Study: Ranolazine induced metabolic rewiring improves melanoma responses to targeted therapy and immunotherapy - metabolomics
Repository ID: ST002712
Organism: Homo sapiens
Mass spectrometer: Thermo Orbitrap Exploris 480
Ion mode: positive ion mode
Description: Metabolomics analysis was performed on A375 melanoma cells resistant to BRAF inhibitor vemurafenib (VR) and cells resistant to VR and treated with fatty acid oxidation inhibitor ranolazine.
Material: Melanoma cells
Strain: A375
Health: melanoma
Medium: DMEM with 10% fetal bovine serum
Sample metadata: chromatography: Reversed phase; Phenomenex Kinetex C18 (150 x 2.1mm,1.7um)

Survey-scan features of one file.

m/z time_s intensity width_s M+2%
396.139 130 1.0e5 2 -
223.096 130 9.2e4 2 -
177.127 130 6.3e4 2 -
456.158 130 5.6e4 1 -
358.165 130 9.2e5 1 -
302.305 130 6.8e5 4 44
420.181 130 3.7e5 1 -
398.327 130 2.9e5 3 -
466.329 130 2.8e5 5 -
384.181 130 2.0e5 2 -
550.351 130 1.4e5 5 -
235.097 130 1.4e5 1 -
177.055 130 1.2e5 2 -
363.120 130 1.1e5 1 -
341.138 130 7.7e4 2 -
227.411 130 7.3e4 2 -
386.196 130 4.7e4 1 -
409.343 130 4.5e4 1 -
295.190 130 3.9e5 2 -
100.112 130 2.4e5 50 -
249.206 130 2.3e5 2 -
255.195 130 1.9e5 2 -
271.188 130 1.4e5 1 -
227.201 130 9.2e4 2 -
277.177 130 7.3e4 1 -
237.185 130 7.1e4 2 -
568.327 130 6.9e4 1 -
610.184 130 6.2e4 14 -
133.079 130 5.4e4 15 -
775.546 130 4.4e4 2 -
172.170 130 2.5e5 2 -
305.303 130 1.1e5 4 -
604.289 130 6.7e4 4 -
200.996 131 4.8e4 15 -
90.008 131 2.4e5 4 -
801.556 131 5.6e4 6 -
288.217 131 4.4e4 2 -
373.295 131 1.1e5 2 -
413.287 131 9.3e4 1 -
391.305 131 8.9e4 2 -
99.055 131 6.1e5 2 -
542.427 131 1.1e5 5 -
258.279 131 1.1e5 4 -
330.300 131 6.9e4 4 -
201.185 131 6.8e4 3 -
421.767 131 6.2e4 11 -
616.463 131 4.9e4 3 -
179.107 132 6.1e5 1 -
584.322 132 1.8e5 1 -
105.520 132 6.3e4 13 -
420.258 132 5.5e4 10 -
175.131 132 5.2e4 22 -
141.066 132 5.0e4 4 -
149.988 132 4.5e4 5 -
87.092 132 1.0e6 2 -
140.082 132 9.2e5 2 -
128.118 132 6.7e5 2 -
111.092 132 6.0e5 2 -
126.103 132 5.9e5 2 -
97.076 132 4.4e5 2 -
112.087 132 4.2e5 4 -
122.071 132 2.4e5 3 -
155.129 132 2.4e5 4 -
72.081 132 1.7e5 2 -
498.400 132 1.2e5 2 -
454.374 132 9.5e4 5 -
137.132 132 8.2e4 1 -
123.055 132 6.7e4 9 -
196.156 132 6.4e4 6 -
112.520 132 6.3e4 2 -
137.082 132 5.4e4 3 -
153.127 132 5.1e4 2 -
114.091 132 4.9e4 20 -
117.102 132 4.9e4 6 -
130.098 132 4.7e4 2 -
99.092 132 2.6e5 3 -
159.969 132 1.0e5 29 -
410.348 132 9.0e4 3 -
129.102 132 6.5e4 12 -
197.103 132 6.1e4 9 -
136.022 132 5.4e4 11 -
349.295 132 5.1e4 3 -
496.385 132 4.9e4 5 -
540.411 132 4.7e4 4 -
213.076 132 4.4e4 4 -
480.202 133 3.8e5 1 -
329.269 133 3.4e5 2 -
256.227 133 3.0e5 2 -
463.175 133 8.3e4 1 -
542.218 133 7.7e4 1 -
212.201 133 7.2e4 2 -
347.279 133 7.0e4 2 -
162.076 133 5.7e4 14 -
172.956 133 1.5e5 18 -
528.272 133 1.0e5 1 -
586.453 133 5.3e4 5 -
194.115 133 5.0e4 9 -
191.143 133 2.4e5 1 -
500.380 133 5.0e4 2 -
414.764 133 4.6e4 6 -
367.332 133 7.6e4 1 -
155.993 133 6.9e4 3 -
544.406 133 6.0e4 2 -
369.262 133 5.8e4 5 -
248.148 134 7.3e4 14 -
235.133 134 7.0e4 1 -
111.522 134 1.5e5 4 -
183.080 134 1.1e5 2 -
112.519 134 7.3e4 4 -
337.105 134 6.7e4 2 -
452.358 134 5.0e4 4 -
90.008 134 2.8e5 12 -
307.188 134 2.4e5 2 -
371.327 134 2.1e5 4 -
209.154 134 1.0e5 3 -
307.248 134 6.8e4 2 -
412.327 134 6.2e4 2 -
180.081 134 6.0e4 1 -
408.332 134 5.5e4 6 -
386.327 134 5.0e4 5 -
456.353 134 4.8e4 1 -
141.959 134 5.6e5 42 -
302.233 134 2.5e5 2 -
327.253 134 2.4e5 3 -
367.246 134 1.8e5 4 -
227.201 134 1.5e5 2 -
345.264 134 1.1e5 2 -
285.206 134 1.0e5 2 -
362.290 134 8.9e4 3 -
230.211 134 6.1e4 2 -
206.140 134 4.5e4 2 -
830.570 134 4.4e4 6 -
179.093 135 3.4e5 6 -
526.293 135 3.0e5 2 -
161.082 135 2.1e5 1 -
149.082 135 1.8e5 2 -
175.098 135 1.4e5 2 -
160.074 135 1.4e5 1 -
138.066 135 1.2e5 1 -
249.182 135 7.7e4 2 -
190.109 135 7.1e4 2 -
324.275 135 6.2e4 1 -
208.156 135 5.8e4 4 -
166.134 135 5.7e4 2 -
166.097 135 1.9e5 8 -
227.124 135 9.5e4 2 -
280.248 135 5.6e4 1 -
283.227 135 5.0e4 6 -
242.284 135 4.7e4 5 -
393.321 135 4.5e4 2 -
259.154 135 4.3e4 1 -
299.258 135 2.4e5 2 -
281.247 135 1.9e5 2 -
183.988 135 9.7e4 23 -
193.122 135 6.8e4 1 -
167.070 136 2.1e5 2 -
100.063 136 1.7e5 5 -
279.159 136 8.6e4 1 -
197.154 136 4.4e4 6 -
182.009 136 3.6e5 1 -
76.039 136 1.6e5 5 -
402.735 136 1.2e5 12 -
322.259 136 7.8e4 12 -
722.512 136 5.4e4 3 -
149.095 136 5.1e4 4 -
165.991 136 4.8e4 3 -
512.416 136 4.7e4 3 -
536.504 136 4.7e4 2 -
730.574 136 4.5e4 5 -
769.557 136 4.4e5 24 -
205.017 136 3.1e5 27 -
163.991 136 2.4e5 23 -
411.740 136 1.9e5 9 -
776.559 136 1.7e5 20 -
740.523 136 1.5e5 16 -
112.520 136 7.9e4 9 -
468.390 136 7.2e4 3 -
155.993 136 6.8e4 4 -
401.250 136 6.6e4 8 -
111.968 136 6.3e4 9 -
86.097 136 5.7e4 14 -
691.510 136 5.4e4 5 -
117.028 136 5.0e4 6 -
126.972 136 4.5e4 2 -
424.363 136 4.4e4 4 -
327.214 137 7.9e4 10 -
406.748 137 4.5e4 5 -
788.047 137 1.1e5 5 -
186.185 137 5.4e4 5 -
126.103 137 6.4e5 4 -
111.092 137 5.7e5 5 -
97.076 137 5.7e5 5 -
101.071 137 5.6e5 3 -
502.293 138 3.0e5 3 -
100.039 138 1.9e5 2 -
125.090 138 1.8e5 6 -
86.079 138 1.8e5 1 -
125.071 138 1.6e5 6 -
202.109 138 1.3e5 4 -
129.066 138 1.2e5 2 -
227.410 138 1.2e5 3 -
255.232 138 1.1e5 4 -
68.049 138 7.7e4 6 -
131.035 138 6.4e4 8 -
193.145 138 6.3e4 3 -
165.077 138 6.3e4 2 -
174.090 138 5.7e4 8 -
84.056 138 5.4e4 4 -
171.160 138 5.1e4 3 -
129.122 138 4.9e4 4 -
132.035 138 4.6e4 3 -
108.056 138 4.5e4 4 -
209.013 138 5.4e4 18 -
178.068 138 4.9e4 1 -
490.222 138 4.3e5 1 -
469.162 138 2.6e5 2 -
113.107 138 2.5e5 2 -
341.138 138 1.5e5 1 -
492.238 138 1.3e5 1 -
485.136 138 9.5e4 1 -
514.395 138 8.7e4 1 -
271.567 138 5.8e4 1 -
558.421 138 5.4e4 2 -
194.115 138 4.5e4 7 -
184.986 139 3.6e5 8 -
280.264 139 2.0e5 4 -
297.242 139 1.5e5 2 -
180.990 139 1.0e5 32 -
138.995 139 5.9e4 18 -
156.150 139 4.5e4 6 -
554.288 139 1.3e5 2 -
470.369 139 7.5e4 2 -
257.303 140 4.9e5 11 -
209.154 140 3.3e5 2 -
122.071 140 2.7e5 2 -
101.035 140 2.6e5 3 -
114.074 140 1.8e5 1 -
340.357 140 1.5e5 5 -
169.145 140 1.4e5 4 -
96.056 140 1.2e5 1 -
181.145 140 1.1e5 2 -
426.343 140 9.8e4 2 -
180.124 140 8.2e4 4 -
192.124 140 7.9e4 4 -
771.577 140 5.3e4 4 -
415.743 140 5.2e4 3 -
181.108 140 5.1e4 18 -
173.137 140 5.0e4 5 -
411.234 140 4.6e4 3 -
131.534 140 3.5e5 33 -
401.341 140 3.3e5 3 -
99.014 140 1.7e5 6 -
382.316 140 1.4e5 1 -
387.272 140 9.4e4 2 -
321.264 140 8.8e4 1 -
338.290 140 1.3e5 2 -
343.246 140 1.1e5 2 -
289.674 140 8.7e4 3 -
345.185 140 6.8e4 1 -
243.136 140 5.8e4 2 -
155.993 140 5.7e4 2 -
140.996 140 5.0e4 31 -
294.264 140 1.8e5 2 -
299.219 140 1.5e5 2 -
277.237 140 1.2e5 2 -
141.983 140 7.7e4 16 -
267.172 141 3.3e5 2 -
113.017 141 1.3e5 18 -
417.345 141 5.4e5 2 -
198.185 141 3.4e5 2 -
235.169 141 2.9e5 1 -
132.531 141 1.2e5 20 -
219.196 141 9.9e4 2 -
308.168 141 4.5e4 1 -
97.076 141 8.2e5 2 -
163.098 141 5.0e5 1 -
122.071 141 4.3e5 1 -
136.087 141 3.5e5 1 -
161.082 141 2.9e5 1 -
138.103 141 2.8e5 4 -
151.098 141 2.4e5 1 -
149.082 141 2.2e5 1 -
152.118 141 1.9e5 1 -
175.098 141 1.7e5 2 -
150.103 141 1.4e5 2 -
109.076 141 1.4e5 5 -
296.258 141 1.2e5 5 -
120.056 141 1.1e5 4 -
135.079 141 1.1e5 8 -
152.082 141 1.0e5 4 -
200.093 141 9.9e4 2 -
178.109 141 9.6e4 5 -
137.082 141 8.5e4 12 -
640.421 141 7.2e4 4 -
139.098 141 6.9e4 3 -
413.266 141 6.9e4 10 -
437.374 141 5.7e4 2 -
176.093 141 5.5e4 5 -
677.424 141 5.4e4 4 -
393.261 141 5.0e4 3 -
258.307 141 4.8e4 6 -
113.107 141 3.8e5 1 -
357.300 141 2.2e5 2 -
167.129 141 2.1e5 2 -
140.118 141 1.9e5 2 -
206.101 141 1.7e5 2 -
72.081 141 1.5e5 2 -
204.138 141 1.3e5 2 -
176.106 141 1.2e5 3 -
154.134 141 1.2e5 2 -
192.124 141 1.1e5 1 -
125.107 141 1.1e5 4 -
142.134 141 7.5e4 6 -
87.055 141 5.5e4 8 -
263.164 141 5.0e4 3 -
195.160 141 4.3e4 2 -
188.000 142 1.6e5 3 -
397.292 142 1.6e5 2 -
335.219 142 1.5e5 2 -
375.311 142 7.4e4 2 -
73.076 142 4.4e4 1 -
262.163 142 5.6e5 3 -
766.538 142 3.9e5 30 -
614.405 142 3.9e5 5 11
365.136 142 2.8e5 2 -
139.988 142 1.7e5 35 -
528.309 142 1.7e5 2 -
619.361 142 1.5e5 3 -
330.264 142 1.5e5 2 -
207.018 142 1.4e5 21 -
163.075 142 1.2e5 1 -
343.154 142 9.5e4 1 -
414.307 142 8.3e4 2 -
600.926 142 7.8e4 3 -
410.732 142 6.7e4 19 -
686.439 142 6.7e4 3 -
726.505 142 6.0e4 5 -
298.347 142 5.4e4 6 -
339.290 142 4.6e4 5 -
360.181 142 4.6e4 1 -
382.134 142 4.4e4 4 -
95.061 142 3.1e5 7 -
282.676 142 1.5e5 3 -
676.421 142 9.5e4 7 -
431.179 142 7.4e4 3 -
261.166 142 4.4e4 2 -
111.522 143 2.2e5 16 -
99.014 143 1.0e5 2 -
411.251 143 6.1e4 1 -
415.763 143 4.6e4 11 -
666.552 143 4.4e4 3 -
200.201 143 1.1e5 2 -
383.204 143 6.3e4 4 -
421.233 143 6.3e5 2 -
660.490 143 2.7e5 2 -
530.288 143 2.0e5 3 -
300.290 143 9.2e4 4 -
665.445 143 5.5e4 1 -
283.178 143 4.7e4 4 -
703.214 144 7.4e5 4 29
616.463 144 5.7e5 1 -
153.113 144 4.4e5 4 -
101.071 144 4.0e5 4 -
155.129 144 2.5e5 2 -
707.169 144 2.1e5 3 -
169.145 144 1.8e5 2 -
131.082 144 1.6e5 2 -
101.107 144 1.4e5 4 -
194.140 144 1.2e5 1 -
621.419 144 1.2e5 1 -
179.129 144 1.1e5 1 -
177.113 144 1.0e5 2 -
206.140 144 7.7e4 3 -
306.264 144 7.0e4 1 -
502.280 144 5.7e4 1 -
273.097 144 4.8e4 1 -
100.059 144 4.7e4 3 -
197.103 144 4.5e4 2 -
132.035 144 4.3e4 5 -
126.103 144 7.5e5 1 -
572.437 144 6.5e5 2 -
111.092 144 6.2e5 1 -
112.087 144 5.1e5 1 -
99.092 144 2.9e5 1 -
70.065 144 1.9e5 1 -
114.103 144 1.7e5 2 -
667.177 144 1.0e5 3 -
196.156 144 8.2e4 6 -
164.118 144 6.5e4 12 -
787.545 144 4.8e4 6 -
577.393 144 1.3e5 2 -
112.018 144 8.3e5 29 -
708.170 144 1.1e5 4 -
411.234 144 5.0e4 6 -
184.986 145 4.8e5 28 -
533.366 145 2.4e5 1 -
663.454 145 1.3e5 11 -
709.167 145 8.0e4 3 -
668.177 145 5.8e4 2 -
78.024 145 5.4e4 3 -
